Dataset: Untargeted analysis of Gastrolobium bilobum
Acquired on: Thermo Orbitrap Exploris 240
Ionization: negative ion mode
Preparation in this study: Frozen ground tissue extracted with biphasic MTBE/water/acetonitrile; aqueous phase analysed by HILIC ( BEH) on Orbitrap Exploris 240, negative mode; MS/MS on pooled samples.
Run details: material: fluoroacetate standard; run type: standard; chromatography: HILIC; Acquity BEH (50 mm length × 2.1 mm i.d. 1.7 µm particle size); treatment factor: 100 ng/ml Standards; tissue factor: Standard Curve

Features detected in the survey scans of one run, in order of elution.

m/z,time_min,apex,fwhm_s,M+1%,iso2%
286.8838,0.82,2.4e4,4,-,-
316.9207,0.83,3.1e4,13,-,-
314.8786,0.83,2.9e4,17,-,-
246.9274,0.83,2.6e4,4,-,-
316.7391,0.83,2.6e4,2,-,-
80.9169,0.83,2.6e4,4,-,-
314.9298,0.83,2.5e4,1,-,-
79.0176,0.84,3.2e4,1,-,-
399.8438,0.84,2.6e4,2,-,-
316.9480,0.84,2.9e4,4,-,-
186.9341,0.84,2.5e4,10,-,-
178.8152,0.84,5.0e4,4,-,-
148.9702,0.84,3.2e4,5,-,-
203.0742,0.84,2.6e4,7,-,-
178.8441,0.84,5.3e4,4,-,-
162.9137,0.84,3.7e4,3,-,-
237.9500,0.84,3.6e4,9,-,-
180.8421,0.85,4.6e4,4,-,-
213.7839,0.85,3.8e4,4,-,-
396.1463,0.85,2.9e4,2,-,-
121.0156,0.85,2.8e4,2,-,-
226.9963,0.85,2.8e4,5,-,-
135.0425,0.85,4.0e4,1,-,-
176.8174,0.85,3.5e4,4,-,-
165.8945,0.85,3.2e4,5,-,-
97.9650,0.85,3.0e4,14,-,-
78.9189,0.85,2.9e4,3,-,-
329.8105,0.85,2.5e4,3,-,-
163.8970,0.86,3.0e4,5,-,-
227.0539,0.86,3.2e4,3,-,-
314.9303,0.86,2.4e4,1,-,-
244.8487,0.86,2.4e4,2,-,-
315.8932,0.86,3.7e4,4,-,-
209.0853,0.86,3.5e4,4,-,-
305.2157,0.86,2.4e4,2,-,-
243.8993,0.87,1.1e5,18,-,-
254.0154,0.87,4.0e4,5,-,-
213.9371,0.87,2.6e4,9,-,-
98.9392,0.87,2.3e5,18,-,-
140.9861,0.87,2.5e4,6,-,-
218.9634,0.88,2.6e4,1,-,-
68.9958,0.88,6.3e4,9,-,-
192.9113,0.88,2.4e4,2,-,-
197.8522,0.89,3.0e4,16,-,-
305.8763,0.89,2.6e4,2,-,-
202.8821,0.89,2.6e4,10,-,-
145.0394,0.89,2.4e4,3,-,-
316.7393,0.89,2.4e4,1,-,-
174.9262,0.90,3.0e4,2,-,-
173.8289,0.90,2.9e4,8,-,-
297.8229,0.90,2.3e4,5,-,-
217.1194,0.90,3.0e4,5,-,-
150.8897,0.90,2.4e4,4,-,-
128.9596,0.90,1.5e5,24,-,-
174.8871,0.90,2.5e4,11,-,-
300.9202,0.90,2.3e4,15,-,-
118.0159,0.91,2.8e4,7,-,-
82.0285,0.91,2.7e4,4,-,-
168.8363,0.91,2.6e4,7,-,-
184.9160,0.91,2.6e4,3,-,-
140.9861,0.91,2.6e4,3,-,-
219.8722,0.92,2.7e4,7,-,-
328.8103,0.92,8.9e4,32,-,-
146.9830,0.92,3.1e4,3,-,-
196.9470,0.92,2.9e4,1,-,-
243.9681,0.92,1.3e5,4,-,-
250.0480,0.92,2.6e4,1,-,-
112.9993,0.92,2.6e4,9,-,-
188.9497,0.92,2.6e5,7,-,-
244.8487,0.92,2.8e4,4,-,-
206.9217,0.92,2.6e4,6,-,-
63.9926,0.92,2.4e4,1,-,-
174.0020,0.93,1.2e5,5,-,-
234.0345,0.93,2.6e4,2,-,-
192.8406,0.93,2.4e4,4,-,-
332.8835,0.93,3.2e4,12,-,-
189.9759,0.93,2.9e4,4,-,-
440.1357,0.93,2.8e4,10,-,-
186.9341,0.93,2.7e4,4,-,-
396.1462,0.93,2.4e4,2,-,-
187.0978,0.93,2.3e4,1,-,-
171.9469,0.93,1.5e5,6,-,-
278.0005,0.93,3.0e4,7,-,-
332.8953,0.93,2.8e4,5,-,-
246.9275,0.93,2.8e4,6,-,-
156.0182,0.93,2.4e4,3,-,-
202.9289,0.94,2.7e4,2,-,-
157.0118,0.94,9.1e4,7,-,-
224.9992,0.94,2.8e4,4,-,-
316.7392,0.94,2.7e4,3,-,-
236.8305,0.94,2.6e4,8,-,-
229.9524,0.94,6.8e4,6,-,-
189.9498,0.94,3.0e4,5,-,-
187.0977,0.95,2.8e4,1,-,-
82.0285,0.95,2.4e4,3,-,-
334.8918,0.96,3.1e4,13,-,-
115.0036,0.96,2.9e4,2,-,-
315.8337,0.96,2.8e4,1,-,-
273.8828,0.97,2.7e4,6,-,-
216.0879,0.97,2.6e4,2,-,-
65.0145,0.97,2.5e4,4,-,-
195.8553,0.97,2.7e4,1,-,-
227.0575,0.98,4.9e4,6,-,-
177.0921,0.98,2.7e4,2,-,-
223.9790,0.98,2.4e4,2,-,-
449.1501,0.98,4.3e4,4,-,-
217.9709,0.98,3.6e4,3,-,-
307.0715,0.98,2.7e4,2,-,-
271.8960,0.98,2.6e4,3,-,-
219.8723,0.98,2.6e4,2,-,-
135.9710,0.98,2.5e4,2,-,-
134.0347,0.98,2.5e4,6,-,-
361.1380,0.98,1.2e5,5,-,-
144.9161,0.98,2.9e4,3,-,-
353.1635,0.98,2.5e4,1,-,-
384.1920,0.98,8.4e4,36,-,-
227.0545,0.98,4.4e4,1,-,-
203.9368,0.98,3.5e4,3,-,-
316.9206,0.98,3.1e4,9,-,-
162.9137,0.98,2.7e4,4,-,-
184.9159,0.98,2.7e4,5,-,-
284.9322,0.98,2.5e4,2,-,-
245.8750,0.99,7.7e4,8,-,-
135.9210,0.99,4.1e4,14,-,-
174.9779,0.99,3.8e4,3,-,-
132.9002,0.99,7.7e4,8,-,-
117.9287,0.99,6.7e4,11,-,-
134.0474,0.99,5.5e4,2,-,-
223.9083,0.99,2.5e4,6,-,-
389.0422,0.99,3.8e4,6,-,-
220.8986,0.99,2.9e4,11,-,-
257.9473,0.99,4.5e4,4,-,-
305.2158,0.99,2.8e4,5,-,-
319.1161,1.00,7.0e4,5,-,-
217.9448,1.00,3.6e4,4,-,-
201.9969,1.00,1.7e5,4,-,-
389.1330,1.00,6.1e4,3,-,-
185.0068,1.00,5.3e4,4,-,-
150.8896,1.00,3.7e4,5,-,-
265.1480,1.00,3.7e4,6,-,-
163.9858,1.00,2.7e4,2,-,-
383.1896,1.00,2.7e5,43,-,-
79.0176,1.00,3.4e4,7,-,-
96.0203,1.00,3.4e4,2,-,-
184.9843,1.00,3.3e4,6,-,-
118.0159,1.00,3.2e4,1,-,-
196.9470,1.00,3.1e4,14,-,-
206.9887,1.01,4.8e4,4,-,-
333.0987,1.01,1.5e5,5,-,-
157.9009,1.01,7.7e4,17,-,-
104.9538,1.01,4.4e4,6,-,-
305.8762,1.01,3.1e4,11,-,-
170.9443,1.01,3.0e4,14,-,-
316.1085,1.01,2.2e5,5,-,-
273.8829,1.01,2.4e4,2,-,-
335.1067,1.01,1.4e5,5,-,-
145.9498,1.01,4.8e4,6,-,-
381.1743,1.01,3.8e4,4,-,-
300.9212,1.01,2.4e4,2,-,-
145.0393,1.01,2.4e4,1,-,-
214.9503,1.01,2.4e4,1,-,-
371.0316,1.02,9.0e4,4,-,-
349.9126,1.02,2.6e4,1,-,-
306.0795,1.02,8.2e4,5,-,-
134.0474,1.02,6.6e4,3,-,-
280.8985,1.02,2.9e4,3,-,-
271.1063,1.02,1.6e5,5,-,-
435.0960,1.02,1.1e5,5,-,-
68.9958,1.02,6.8e4,9,-,-
118.0227,1.02,3.0e4,3,-,-
367.9063,1.02,2.9e4,5,-,-
401.0734,1.02,2.7e4,5,-,-
308.0767,1.02,4.1e4,3,-,-
412.0343,1.02,3.6e4,4,-,-
192.9288,1.02,3.2e4,3,-,-
311.1687,1.03,2.6e5,7,-,-
308.0868,1.03,9.6e4,5,-,-
213.9372,1.03,3.5e4,10,-,-
246.9274,1.03,2.9e4,2,-,-
144.9598,1.03,2.3e4,1,-,-
336.1063,1.03,4.5e4,3,-,-
118.9307,1.03,3.2e4,11,-,-
242.1762,1.03,3.3e4,5,-,-
310.0836,1.03,3.2e4,5,-,-
135.9710,1.03,2.7e4,2,-,-
297.1530,1.03,1.5e5,6,-,-
326.1878,1.03,5.2e4,4,-,-
379.1563,1.03,3.6e4,4,-,-
82.0285,1.03,3.3e4,6,-,-
145.0505,1.03,2.5e4,1,-,-
159.8867,1.03,2.5e4,1,-,-
121.0394,1.04,2.9e4,3,-,-
332.9221,1.04,2.8e4,9,-,-
384.0962,1.04,2.7e4,5,-,-
203.9368,1.04,2.6e4,2,-,-
339.2001,1.04,6.5e4,8,-,-
298.1565,1.04,3.3e4,4,-,-
396.1463,1.04,2.8e4,4,-,-
316.7392,1.04,2.8e4,3,-,-
163.9857,1.04,2.5e4,1,-,-
68.9958,1.04,6.0e4,2,-,-
410.1616,1.04,3.3e4,1,-,-
325.1844,1.05,1.8e5,35,-,-
281.9246,1.05,2.7e4,4,-,-
277.1844,1.05,6.2e4,3,-,-
312.1722,1.05,5.1e4,5,-,-
291.2000,1.05,4.9e4,2,-,-
112.9993,1.05,2.7e4,4,-,-
332.8832,1.05,2.6e4,4,-,-
120.0316,1.05,1.4e5,3,-,-
144.9919,1.05,2.9e4,5,-,-
145.0394,1.05,2.8e4,6,-,-
390.8700,1.05,3.6e4,2,-,-
63.9926,1.05,3.1e4,2,-,-
238.9317,1.05,2.7e4,6,-,-
305.2158,1.06,4.4e4,1,-,-
223.9084,1.06,3.1e4,1,-,-
316.9480,1.07,3.2e4,10,-,-
220.8986,1.07,2.7e4,4,-,-
100.9293,1.07,2.6e4,2,-,-
227.0580,1.07,5.9e4,5,-,-
304.0861,1.07,3.7e4,3,-,-
349.9124,1.07,2.5e4,2,-,-
271.8959,1.07,2.6e4,4,-,-
262.9761,1.07,3.7e4,2,-,-
187.0976,1.07,3.3e4,7,-,-
213.0154,1.07,3.1e4,4,-,-
157.9313,1.07,2.6e4,2,-,-
246.9274,1.08,3.0e4,9,-,-
234.0342,1.09,2.6e4,5,-,-
332.8835,1.09,2.5e4,3,-,-
134.8914,1.09,2.4e4,2,-,-
247.9175,1.09,4.3e4,4,-,-
314.9301,1.09,2.7e4,5,-,-
236.8305,1.10,2.9e4,2,-,-
159.8869,1.10,2.8e4,1,-,-
102.9378,1.10,3.3e4,9,-,-
187.9813,1.10,3.1e4,6,-,-
209.0854,1.10,2.6e4,3,-,-
366.9025,1.10,2.4e4,1,-,-
135.9711,1.10,2.6e4,1,-,-
269.1313,1.10,3.6e4,2,-,-
202.9290,1.11,3.7e4,5,-,-
356.1725,1.11,2.8e4,1,-,-
315.8335,1.11,2.5e4,2,-,-
103.0037,1.11,6.3e4,6,-,-
316.9207,1.11,3.7e4,11,-,-
124.9840,1.11,2.0e5,11,-,-
112.9992,1.11,2.6e4,6,-,-
144.9776,1.11,2.4e4,2,-,-
204.9319,1.12,3.6e4,9,-,-
134.0347,1.12,3.0e4,3,-,-
122.0235,1.12,2.4e4,6,-,-
305.8760,1.12,2.4e4,1,-,-
135.9710,1.12,2.5e4,1,-,-
145.0507,1.12,2.4e4,3,-,-
196.8532,1.13,7.9e4,9,-,-
165.0189,1.13,3.1e4,9,-,-
157.8718,1.13,2.7e4,3,-,-
209.9190,1.13,2.4e4,2,-,-
362.8753,1.13,6.0e4,6,-,-
135.0425,1.13,3.3e4,2,-,-
225.9780,1.13,2.3e4,2,-,-
68.9958,1.13,7.1e4,4,-,-
231.9436,1.13,1.1e5,12,-,-
183.0371,1.13,9.1e4,10,-,-
304.0860,1.13,3.8e4,3,-,-
216.8806,1.13,2.6e4,6,-,-
155.8741,1.14,4.8e4,7,-,-
184.0324,1.14,3.4e4,4,-,-
115.0037,1.14,3.3e4,3,-,-
156.0183,1.14,2.8e4,7,-,-
100.9260,1.14,2.3e4,5,-,-
297.8232,1.14,2.7e4,5,-,-
173.0455,1.15,3.0e4,3,-,-
241.8990,1.15,3.0e4,4,-,-
229.0016,1.15,2.9e4,3,-,-
201.8478,1.15,2.4e4,1,-,-
245.8947,1.15,8.2e4,7,-,-
132.8679,1.15,1.5e5,20,-,-
221.8746,1.15,2.8e4,2,-,-
214.8799,1.15,9.2e4,6,-,-
249.9223,1.15,5.0e4,10,-,-
238.8931,1.15,3.2e4,10,-,-
242.1762,1.15,2.5e4,1,-,-
213.9370,1.15,2.6e4,1,-,-
367.9067,1.16,3.5e4,1,-,-
224.9088,1.16,2.9e4,3,-,-
199.8503,1.16,5.0e4,7,-,-
305.8763,1.16,3.2e4,3,-,-
271.8960,1.16,2.6e4,1,-,-
220.8988,1.16,2.4e4,3,-,-
243.8993,1.16,1.9e5,7,-,-
175.9812,1.16,6.2e4,10,-,-
164.8362,1.16,2.5e4,1,-,-
155.8657,1.16,5.5e4,9,-,-
227.0586,1.16,4.9e4,6,-,-
197.8080,1.16,4.0e4,6,-,-
198.8507,1.16,3.4e4,3,-,-
121.0394,1.17,3.8e4,1,-,-
63.9926,1.17,3.5e4,12,-,-
159.8868,1.17,2.7e4,6,-,-
202.9063,1.17,2.5e4,5,-,-
189.8578,1.17,8.9e4,9,-,-
237.9496,1.17,7.2e4,11,-,-
332.8953,1.17,3.8e4,6,-,-
157.9313,1.17,3.0e4,2,-,-
162.9137,1.17,2.8e4,9,-,-
225.9781,1.17,2.4e4,2,-,-
162.9399,1.17,1.8e5,29,-,-
197.8522,1.17,7.8e4,8,-,-
206.9216,1.17,2.8e4,4,-,-
195.8553,1.17,6.5e4,5,-,-
207.9187,1.17,5.8e4,9,-,-
135.0425,1.18,3.7e4,1,-,-
118.0159,1.18,3.3e4,4,-,-
186.9341,1.18,3.0e4,2,-,-
209.9189,1.18,3.0e4,2,-,-
203.0737,1.18,2.5e4,9,-,-
117.9287,1.18,7.4e4,10,-,-
89.0244,1.18,2.6e5,8,-,-
194.8557,1.18,8.5e4,7,-,-
130.9923,1.18,2.5e4,3,-,-
163.9857,1.18,2.6e4,6,-,-
247.9600,1.19,8.5e4,24,-,-
289.9019,1.19,3.1e4,9,-,-
265.9507,1.19,3.8e4,1,-,-
148.9702,1.20,5.0e4,8,-,-
150.8896,1.20,2.7e4,3,-,-
332.8836,1.20,2.6e4,1,-,-
153.8686,1.20,7.6e4,12,-,-
68.9957,1.21,7.6e4,2,-,-
275.9061,1.21,2.5e4,3,-,-
339.8834,1.21,2.8e4,3,-,-
135.9710,1.21,2.6e4,2,-,-
281.9246,1.21,3.4e4,10,-,-
316.7392,1.21,3.2e4,5,-,-
315.9381,1.21,3.0e4,1,-,-
280.9082,1.21,2.8e4,1,-,-
336.9481,1.21,2.7e4,2,-,-
333.9382,1.22,2.4e4,4,-,-
367.9064,1.22,4.9e4,6,-,-
88.0040,1.22,6.9e4,9,-,-
202.9289,1.22,2.5e4,1,-,-
209.9342,1.22,2.5e4,2,-,-
68.9958,1.23,8.2e4,2,-,-
217.8801,1.23,5.8e4,5,-,-
381.1745,1.23,2.4e4,2,-,-
348.8958,1.23,2.3e4,4,-,-
121.0394,1.23,3.0e4,2,-,-
316.9480,1.23,4.5e4,5,-,-
291.8572,1.23,4.3e4,8,-,-
161.0456,1.23,3.6e4,7,-,-
84.9907,1.23,2.6e4,2,-,-
145.0394,1.23,2.3e4,1,-,-
80.9748,1.23,8.3e4,32,-,-
227.0557,1.23,4.6e4,4,-,-
147.9630,1.23,2.8e4,3,-,-
271.8960,1.23,2.8e4,4,-,-
184.0323,1.24,2.4e4,4,-,-
91.0144,1.24,2.6e4,1,-,-
90.9926,1.24,2.5e4,1,-,-
112.9993,1.24,2.8e4,6,-,-
128.9596,1.25,1.9e5,22,-,-
145.0507,1.25,2.8e4,6,-,-
349.9123,1.25,3.3e4,4,-,-
213.0155,1.25,2.4e4,9,-,-
280.9083,1.25,3.4e4,4,-,-
314.9305,1.25,3.1e4,3,-,-
339.8831,1.25,3.0e4,3,-,-
333.1319,1.25,2.8e4,4,-,-
219.9500,1.25,2.7e4,1,-,-
187.0977,1.25,2.4e4,3,-,-
192.9288,1.25,5.1e4,6,-,-
332.9219,1.26,5.6e4,3,-,-
264.9345,1.26,7.3e4,7,-,-
119.9243,1.26,5.5e4,9,-,-
270.1360,1.26,3.3e4,4,-,-
203.0737,1.26,2.7e4,4,-,-
245.0503,1.26,4.2e4,1,-,-
254.9057,1.26,3.6e4,4,-,-
163.9857,1.26,3.1e4,2,-,-
306.9192,1.26,3.0e4,5,-,-
210.9835,1.26,2.8e4,3,-,-
275.9061,1.26,2.7e4,1,-,-
194.0531,1.27,1.0e5,1,-,-
167.0342,1.27,1.0e5,1,-,-
196.9470,1.27,4.0e4,5,-,-
322.8931,1.27,3.8e4,3,-,-
169.0312,1.27,3.1e4,2,-,-
203.0749,1.27,2.9e4,3,-,-
189.9315,1.27,2.5e4,2,-,-
171.0663,1.27,3.3e4,4,-,-
96.0204,1.27,2.4e4,1,-,-
147.9631,1.27,2.8e4,4,-,-
238.8932,1.27,2.7e4,1,-,-
315.8333,1.27,2.7e4,2,-,-
236.8306,1.27,2.5e4,1,-,-
312.1723,1.27,2.4e4,4,-,-
235.9087,1.27,2.8e4,2,-,-
